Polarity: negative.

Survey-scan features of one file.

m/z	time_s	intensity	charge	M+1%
559.050	290	1.9e1	-	-
1377.389	290	9.1e0	-	-
785.198	290	2.9e1	-	-
1375.323	290	2.4e1	-	-
795.248	290	1.7e1	-	-
1375.364	291	2.9e1	-	-
981.338	291	3.0e1	-	-
965.345	292	3.8e1	-	-
474.150	292	2.6e1	-	-
199.100	292	3.0e1	-	-
1127.067	293	2.9e1	-	-
898.131	293	3.5e1	-	-
747.203	293	3.2e1	-	-
764.057	294	4.5e1	-	-
1412.227	294	3.1e1	-	-
1465.124	294	3.0e1	-	-
224.445	294	2.2e1	-	-
115.919	294	1.9e1	-	-
779.055	294	1.6e1	-	-
807.038	294	2.3e1	-	-
358.145	294	1.6e1	-	-
719.232	295	4.8e1	-	-
480.008	295	4.2e1	-	-
1806.253	295	3.4e1	1	79
1093.308	295	3.4e1	-	-
433.115	295	3.2e1	-	-
824.312	295	3.0e1	-	-
206.099	295	2.9e1	-	-
805.025	295	2.3e1	1	61
121.031	295	2.2e1	-	-
241.043	295	2.2e1	-	-
178.023	295	1.5e1	-	-
1055.156	295	1.5e1	-	-
1803.230	295	1.2e1	-	-
479.115	295	1.2e1	-	-
749.079	295	4.3e1	-	-
833.028	295	2.1e1	-	-
1039.245	295	1.5e1	-	-
372.128	295	1.5e1	-	-
1110.092	295	1.1e1	-	-
152.051	296	2.8e1	-	-
271.053	296	1.9e1	-	-
1102.160	296	8.9e0	-	-
915.235	296	1.1e1	-	-
183.018	297	1.9e1	-	-
848.988	297	1.7e1	-	-
465.941	297	3.3e1	-	-
351.015	297	2.3e1	-	-
859.020	297	1.3e1	-	-
617.067	298	3.2e1	-	-
780.075	298	2.3e1	-	-
1124.089	298	1.7e1	-	-
1097.128	298	2.3e1	-	-
828.014	298	1.4e1	-	-
434.008	298	1.2e1	-	-
785.992	299	2.8e1	-	-
203.074	299	2.8e1	-	-
1129.059	299	2.0e1	-	-
700.119	299	1.9e1	-	-
755.049	299	1.9e1	-	-
744.114	299	1.8e1	-	-
227.937	299	1.8e1	-	-
745.058	299	1.6e1	-	-
490.967	299	1.0e1	-	-
1125.076	299	4.8e1	-	-
207.029	299	3.5e1	-	-
116.008	299	3.0e1	-	-
422.995	299	2.7e1	-	-
1127.057	299	2.6e1	-	-
738.053	299	1.9e1	-	-
409.033	299	1.8e1	-	-
151.037	299	1.7e1	-	-
769.015	299	1.2e1	-	-
349.005	300	2.7e1	-	-
726.079	300	1.6e1	-	-
187.943	300	3.9e1	-	-
392.988	300	3.7e1	-	-
151.043	300	1.5e1	-	-
467.931	300	9.1e0	-	-
193.053	301	1.5e1	-	-
768.033	301	2.7e1	-	-
595.139	301	1.3e1	-	-
554.910	301	1.1e1	-	-
754.052	301	7.1e0	-	-
563.148	302	3.1e1	-	-
731.223	303	1.0e1	-	-
1197.266	303	7.1e0	-	-
754.246	304	4.2e1	-	-
520.200	304	3.5e1	-	-
338.070	305	1.3e1	-	-
146.935	305	8.1e0	-	-
102.950	305	2.3e1	-	-
103.924	305	1.5e1	-	-
395.001	305	8.1e0	-	-
178.978	305	6.1e0	-	-
532.099	307	3.1e1	-	-
401.131	307	2.9e1	-	-
341.112	307	9.1e0	-	-
591.174	307	4.3e1	-	-
367.180	307	1.8e1	-	-
